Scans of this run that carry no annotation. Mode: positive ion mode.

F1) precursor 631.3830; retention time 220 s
above 30% of base peak | 109.063 125.061 194.081 360.135 373.174 399.108 417.243 421.247 472.239 519.178 550.174 557.185 597.188 599.170 599.203 602.198 612.219 615.288

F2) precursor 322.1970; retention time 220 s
above 30% of base peak | 194.027 210.031 262.145 269.080 277.093 304.120 304.151 322.201
5-30% | 221.133 221.242 240.035 240.075 261.131 298.076 304.222 305.124 306.127 307.070

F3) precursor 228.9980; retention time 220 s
above 30% of base peak | 182.154 210.149
5-30% | 138.057 159.075 159.086 183.055 183.154 183.164 185.060 202.085 211.041 211.152 214.072
below 5% | 121.099 152.140 161.083 188.036 211.054

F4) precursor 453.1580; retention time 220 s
above 30% of base peak | 112.041 168.101 179.029 205.088 283.096 293.218 306.112 308.116 313.087 333.118 333.163 350.142 351.173 392.194 409.097 435.257 436.097 436.188

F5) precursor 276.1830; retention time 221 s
above 30% of base peak | 201.048
5-30% | 133.071 135.077 149.056 153.048 195.066 204.026 213.025 219.029 233.054 234.110 250.074 259.019 259.053 261.035 261.190 262.147 274.232

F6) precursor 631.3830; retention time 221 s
above 30% of base peak | 86.096 167.063 253.071 301.077 307.171 339.255 403.122 503.125 514.172 518.084 539.161 599.155 599.176 600.167 601.171 613.267 615.279 616.208

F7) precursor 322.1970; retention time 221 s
above 30% of base peak | 194.082 262.148 272.136 290.136 291.144 292.118 304.119 305.119 308.114
5-30% | 85.048 238.099 245.084 262.133 268.119 272.122 278.245 306.135 307.111

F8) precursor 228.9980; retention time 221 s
above 30% of base peak | 182.153 210.147
5-30% | 155.065 159.083 183.053 183.160 187.078 187.090 188.034 189.049 200.078 200.160 201.091 202.080 202.103 210.081 211.056 215.037

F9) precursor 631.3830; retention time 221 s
above 30% of base peak | 86.096 120.079 160.135 194.087 274.098 417.105 429.108 436.982 526.157 564.166 599.170 600.157 613.160 614.227 615.181 615.288
5-30% | 140.068 302.101

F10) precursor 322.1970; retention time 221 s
above 30% of base peak | 272.126 290.138 304.116 308.112
5-30% | 194.081 222.113 223.116 262.147 278.128 291.147 292.115 294.071 295.057 297.068 303.195 305.092 305.116 306.134

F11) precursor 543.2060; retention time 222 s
above 30% of base peak | 368.136
5-30% | 369.139
below 5% | 370.140

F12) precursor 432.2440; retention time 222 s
above 30% of base peak | 170.060 302.100 350.235 372.237 391.166 396.239 414.246 416.260
5-30% | 290.206 308.226 310.234 336.214 354.229 354.244 370.170 370.255 386.255 398.254

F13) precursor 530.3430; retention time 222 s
above 30% of base peak | 86.098 136.078 185.165 205.094 222.099 289.065 347.082 364.105 500.191
5-30% | 188.066 262.107 296.050 325.123 358.137 362.116 366.120 377.064 383.121

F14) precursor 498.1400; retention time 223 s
above 30% of base peak | 368.133 424.100 481.076
5-30% | 180.066 309.075 320.091 379.095 389.067 406.091 407.064 407.090 435.069 437.084 438.096 463.069 481.156 482.083 482.141

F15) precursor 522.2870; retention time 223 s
above 30% of base peak | 135.044 140.061 230.095 258.089 288.062 326.101 350.159 366.091 395.178 404.070 446.264 505.232 505.261 506.252 507.231 507.261 508.215 522.288

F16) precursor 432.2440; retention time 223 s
above 30% of base peak | 352.246 370.259 388.268 398.254 416.264
5-30% | 104.033 292.224 293.229 310.238 328.249 334.238 338.230 353.253 374.252 389.272 399.156 417.268 432.238

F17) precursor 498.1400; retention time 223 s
above 30% of base peak | 368.136 424.106
5-30% | 190.064 262.103 276.088 298.112 318.139 369.144 378.071 406.099 420.147 452.161 453.162 467.207 479.282 480.140 481.075 482.074

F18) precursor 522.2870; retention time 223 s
above 30% of base peak | 86.098 135.044 136.075 269.071 312.038 322.171 327.182 425.192 446.268 463.148 489.228 505.257 506.249 507.225 507.257 508.157 508.251 522.279

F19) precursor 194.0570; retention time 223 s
above 30% of base peak | 149.094 165.071 167.064 177.055 178.083 179.088 180.067 180.089 182.102
5-30% | 84.039 120.078 166.056 168.087 169.071 178.121 179.074 181.106 194.059

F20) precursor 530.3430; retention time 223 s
above 30% of base peak | 86.096 147.043 184.170 185.165 188.072 191.049 199.182 205.096 304.150 304.168 318.176 431.276 483.202 500.191 504.095 513.208 515.134 515.207

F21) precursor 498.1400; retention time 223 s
above 30% of base peak | 180.065 306.102 352.114 368.121 368.139 395.144 399.089 452.160 465.146 498.134
5-30% | 346.148 368.108 435.086 437.171 438.118 439.152 454.279 482.176

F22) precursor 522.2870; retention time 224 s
above 30% of base peak | 242.093 322.158 350.164 368.133 422.166 435.099 446.267 461.190 477.187 479.101 489.171 505.250 507.239 507.260
5-30% | 302.128 341.139 342.104 489.228

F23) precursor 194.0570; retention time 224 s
above 30% of base peak | 165.070 166.052 178.079 179.087 180.064
5-30% | 96.087 141.042 150.055 154.059 165.055 166.079 167.059 168.046 178.051 179.070 180.095 181.098 194.056

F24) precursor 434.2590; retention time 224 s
above 30% of base peak | 262.132 310.236 351.238 352.247 370.257 388.268 398.256 415.252 416.265 418.198
5-30% | 216.100 292.223 320.152 353.253 391.179 397.239 418.153 420.198

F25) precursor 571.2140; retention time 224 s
above 30% of base peak | 110.071 354.095 390.098 397.198 553.185 554.184 555.177
5-30% | 156.074 345.073 366.122 382.090 400.100 418.092 436.096 440.104 539.162 553.259 554.212

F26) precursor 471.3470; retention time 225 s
above 30% of base peak | 86.097 199.178 245.188 282.115 414.156 442.148 453.293 456.157
5-30% | 198.115 280.096 310.111 324.102 425.217 431.324 439.169 455.146 456.107 456.202

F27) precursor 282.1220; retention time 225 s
above 30% of base peak | 154.085 170.117 198.104 211.144 237.079 238.083 240.084 242.099 243.057 257.078 264.085 264.163 265.055 265.080 266.181 267.070
5-30% | 240.152 255.095

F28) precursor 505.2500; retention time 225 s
above 30% of base peak | 505.247
5-30% | 218.138 267.090 325.160 327.184 361.174 390.152 407.111 416.083 475.166 486.184 487.102 487.234 488.215 489.062 489.215 489.248 490.250

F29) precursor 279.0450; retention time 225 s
above 30% of base peak | 201.045 260.130
5-30% | 139.040 198.102 201.167 202.052 218.120 238.174 242.101 251.063 260.056 261.039 261.131 262.083 262.214 264.051 264.083 264.164

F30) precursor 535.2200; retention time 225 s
above 30% of base peak | 336.134 477.212 517.242 518.213 518.250 519.227 520.227
5-30% | 136.042 248.093 266.058 281.072 341.109 362.129 459.205 473.225 491.234 505.251 517.201

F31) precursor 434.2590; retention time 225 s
above 30% of base peak | 352.248 370.259 388.269 398.252 416.264
5-30% | 292.226 310.237 328.247 334.234 338.233 353.250 356.242 371.263 380.242 389.272 399.256 415.254 417.268

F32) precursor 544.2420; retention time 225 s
above 30% of base peak | 135.041 271.110 288.081 368.133 369.139 371.110 427.112 526.215 527.205
5-30% | 263.133 293.098 415.108 444.072 498.126 502.126 502.207 525.208 528.265

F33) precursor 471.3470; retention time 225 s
above 30% of base peak | 424.210
5-30% | 86.096 282.113 314.096 364.119 380.214 382.128 396.142 414.154 423.203 425.214 442.152 456.167
below 5% | 328.116 380.147 443.153 453.213 456.202

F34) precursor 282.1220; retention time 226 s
above 30% of base peak | 198.107 222.112 237.075 239.118 242.094 244.111 266.059 267.113
5-30% | 153.063 198.074 224.164 238.179 240.118 254.213 264.160 266.177 266.212 282.123

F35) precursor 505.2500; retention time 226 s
above 30% of base peak | 505.247
5-30% | 86.096 159.093 224.118 242.099 289.065 327.184 395.026 395.057 404.156 461.221 486.184 487.242 489.206 489.251 490.269
below 5% | 352.175 365.098

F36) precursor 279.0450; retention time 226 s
above 30% of base peak | 198.106 201.045 222.111
5-30% | 191.072 202.048 220.742 227.113 237.077 238.085 242.096 248.032 250.110 260.049 260.091 260.124 261.040 262.115 264.154

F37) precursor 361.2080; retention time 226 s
above 30% of base peak | 302.194 344.208 345.212
5-30% | 178.086 196.169 224.161 238.178 256.192 280.190 284.185 298.202 303.195 316.214 320.204 327.194 345.137 346.210 361.204

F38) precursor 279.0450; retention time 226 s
above 30% of base peak | 201.047 242.098
5-30% | 154.087 167.055 198.108 220.120 221.043 222.114 237.076 238.062 238.085 248.040 250.109 260.050 261.039 262.186 263.043 264.162

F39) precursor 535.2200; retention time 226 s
above 30% of base peak | 407.209 491.232 492.236 505.250 517.226 517.257 518.217 518.252 519.235 535.213
5-30% | 143.106 320.092 379.080 392.136 459.212 475.234 477.263 485.181

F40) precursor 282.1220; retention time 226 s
above 30% of base peak | 198.104 222.116 239.117 240.077 242.095 244.109 264.168
5-30% | 176.050 223.153 226.100 237.076 239.068 239.129 239.181 243.088 264.072 265.196 267.109

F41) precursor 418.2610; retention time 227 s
above 30% of base peak | 400.270
5-30% | 278.247 293.212 294.242 296.257 304.227 312.253 322.237 336.252 340.247 354.264 358.258 372.271 382.259 401.272
below 5% | 276.232 295.248 313.256

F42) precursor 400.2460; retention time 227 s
above 30% of base peak | 294.242 336.252 382.257
5-30% | 276.231 295.247 296.255 304.224 312.253 318.244 322.240 337.258 338.267 340.248 354.264 358.254 364.250 372.108 383.261

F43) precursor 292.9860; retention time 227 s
above 30% of base peak | 237.003
5-30% | 238.005 265.033
below 5% | 255.013 276.155

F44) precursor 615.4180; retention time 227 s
above 30% of base peak | 216.123 486.104 503.134 597.200
5-30% | 194.118 217.128 336.085 367.091 472.120 487.097 518.131 539.150 581.186 585.208 598.197 599.203 599.237 600.226

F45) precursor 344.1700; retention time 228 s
above 30% of base peak | 328.227
5-30% | 234.148 239.179 252.157 267.173 285.184 316.130 329.230
below 5% | 125.060 185.130 197.128 201.125 210.148 225.164 257.188 270.166 286.187 304.151

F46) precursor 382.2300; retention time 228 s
above 30% of base peak | 320.091 355.046
5-30% | 167.067 211.063 239.056 279.124 311.095 318.240 336.093 336.254 338.101 340.085 364.209 364.253 366.102 367.094 367.186 368.110

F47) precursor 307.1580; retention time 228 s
above 30% of base peak | 120.081 194.119 265.065 288.123
5-30% | 137.060 223.068 224.032 247.227 260.059 262.145 265.093 265.181 266.048 266.063 282.082 290.214 292.230 293.091

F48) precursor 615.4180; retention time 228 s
above 30% of base peak | 216.124 336.089 337.093 597.214 599.204
5-30% | 86.096 266.045 301.051 463.161 477.120 504.193 557.152 581.214 598.201 599.290 600.211 600.241 601.223

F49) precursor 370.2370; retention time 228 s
above 30% of base peak | 224.165 266.175 270.169 312.181 330.191
5-30% | 147.116 164.145 182.154 210.149 242.175 252.160 267.176 284.186 288.180 313.186 326.233 331.193 352.248

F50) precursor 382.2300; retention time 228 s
above 30% of base peak | 221.043 230.972 246.052 271.065 284.056 294.159 294.243 297.081 307.082 337.029 339.095 340.246 353.102 355.035 355.052 365.027 365.068 367.076

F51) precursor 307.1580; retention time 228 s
above 30% of base peak | 120.081 194.119 290.141
5-30% | 180.008 224.039 226.096 233.163 260.052 266.062 267.173 268.119 278.087 279.072 288.049 290.099 290.989 291.057 292.068

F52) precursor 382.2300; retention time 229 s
above 30% of base peak | 208.129 239.055 276.229 284.050 307.095 320.092 336.256 337.103 339.068 339.118 349.186 355.041 363.182 366.101 367.077 368.089 382.234
5-30% | 318.237

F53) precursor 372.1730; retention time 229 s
above 30% of base peak | 224.163 266.174 270.170 312.181 330.191
5-30% | 147.116 164.143 182.154 210.150 242.175 252.160 267.178 284.184 288.074 288.181 289.079 313.184 331.195

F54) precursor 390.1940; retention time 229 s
above 30% of base peak | 226.180 270.169 330.190 349.138 372.201
5-30% | 147.116 173.070 210.153 224.163 242.181 252.159 266.175 266.211 307.128 312.189 312.219 344.244 373.209

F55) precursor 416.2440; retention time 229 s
above 30% of base peak | 312.253 358.259 400.268
5-30% | 294.242 310.240 336.252 340.250 352.246 359.259 370.260 372.271 382.258 383.262 398.253 401.273
below 5% | 287.093 322.240 354.258

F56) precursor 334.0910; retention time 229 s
above 30% of base peak | 277.057 316.118 317.120
5-30% | 259.046 260.055 261.055 278.062 294.133 298.104 309.075
below 5% | 177.089 251.086 273.095 274.110 274.144 293.033 299.113 315.200

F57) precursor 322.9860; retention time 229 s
above 30% of base peak | 247.027 262.144 275.023 293.029 295.100 308.114
5-30% | 248.033 263.142 267.096 277.086 278.246 284.077 296.071 297.078 304.117 306.174 307.100 308.096

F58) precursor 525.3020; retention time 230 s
above 30% of base peak | 368.136
5-30% | 120.082 219.147 369.136
below 5% | 86.097 166.082 279.168 329.086 370.142 490.158 507.169 507.261 508.177 509.156

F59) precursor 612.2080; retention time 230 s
above 30% of base peak | 499.087
5-30% | 154.087 201.019 453.081 481.077 500.091 501.092 594.161
below 5% | 203.035 257.043 277.076 397.052 425.089 454.087 463.066 471.097 482.082 595.167

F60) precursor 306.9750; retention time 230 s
above 30% of base peak | 181.012 205.049 208.097 251.056 268.114 290.139
5-30% | 177.056 204.032 222.039 223.055 224.037 246.145 252.063 262.140 264.154 275.021 279.048 289.036

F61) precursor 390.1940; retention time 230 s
above 30% of base peak | 204.127 277.068 312.181 330.190 349.141 372.201
5-30% | 173.072 191.082 194.113 204.115 210.147 224.160 317.065 327.095 349.017 349.102 373.212 377.166

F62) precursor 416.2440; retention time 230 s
above 30% of base peak | 400.271
5-30% | 167.070 192.066 294.240 305.085 312.253 336.253 357.215 358.087 358.263 370.253 380.244 382.254 398.252 399.223 400.227 401.271 402.126

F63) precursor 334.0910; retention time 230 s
above 30% of base peak | 316.119
5-30% | 260.052 274.068 274.106 277.055 293.025 298.106 316.179 317.118 318.122 334.095
below 5% | 137.058 210.147 234.154 249.041 278.061 305.083 319.128

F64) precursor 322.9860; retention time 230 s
above 30% of base peak | 262.143 293.030
5-30% | 190.082 237.005 244.134 263.151 265.034 267.101 278.246 279.107 280.079 294.040 295.098 297.074 305.073 305.095 306.078 306.130

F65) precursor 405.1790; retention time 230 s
above 30% of base peak | 135.043 194.117 274.170 286.145 291.167 332.112 345.199 359.196 361.129 363.148 369.177 386.163 386.205 387.163 387.203 389.138 389.165 405.179

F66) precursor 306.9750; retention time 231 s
above 30% of base peak | 86.098 120.081 160.133 181.014 182.119 205.050 208.100 222.050 251.052 262.138 265.089 268.110 278.247 281.080 290.138 291.091 291.134 293.090

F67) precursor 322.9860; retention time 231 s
above 30% of base peak | 237.003 262.145 278.247 293.029
5-30% | 190.087 220.092 244.134 263.152 266.177 275.022 279.105 279.250 280.259 294.026 295.097 306.244 308.108 310.068

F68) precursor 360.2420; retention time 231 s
above 30% of base peak | 278.249 296.260 314.268 342.264
5-30% | 266.248 279.252 280.264 284.256 297.262 306.241 307.235 315.274 324.254 325.255 343.269 344.207
below 5% | 104.035 298.272

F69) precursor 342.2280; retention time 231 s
above 30% of base peak | 278.249 296.259
5-30% | 174.090 216.103 243.213 279.250 283.169 297.261 306.242 324.250 325.102 327.199 328.036
below 5% | 260.237 266.175 296.180 324.165 325.254

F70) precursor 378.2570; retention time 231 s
above 30% of base peak | 278.248 296.258 324.253 342.263 360.276
5-30% | 104.035 236.086 264.084 266.250 279.252 280.261 297.260 314.261 314.276 343.268 359.161 361.180 361.279

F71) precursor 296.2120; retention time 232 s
above 30% of base peak | 251.081 252.089 278.247
5-30% | 167.057 168.101 253.095 254.097 268.265 278.178 279.068 279.083 279.252
below 5% | 240.055 256.059 267.095 269.097 280.151 296.214

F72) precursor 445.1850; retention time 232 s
above 30% of base peak | 386.160 403.185
5-30% | 194.117 342.168 387.162 404.186 428.166
below 5% | 165.031 188.071 195.119 234.112 328.039 384.176 405.187 426.202 427.210 428.184 429.182

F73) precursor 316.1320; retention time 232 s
above 30% of base peak | 178.118 196.132 210.153 220.133 228.157 238.050 238.143 252.162 253.156 256.152 274.161 298.041
5-30% | 255.041 272.095 297.068 298.166 301.100 316.131

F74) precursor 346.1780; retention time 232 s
above 30% of base peak | 216.102
5-30% | 143.073 144.081 174.092 217.104 233.127 255.042 328.045
below 5% | 130.065 132.081 141.103 159.092 287.201 291.175 308.138 309.184 327.200 329.215

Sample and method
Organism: Lecanicillium psalliotae
Instrument: Xevo TQ MS
Run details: medium: brown rice; strain: H35
Study: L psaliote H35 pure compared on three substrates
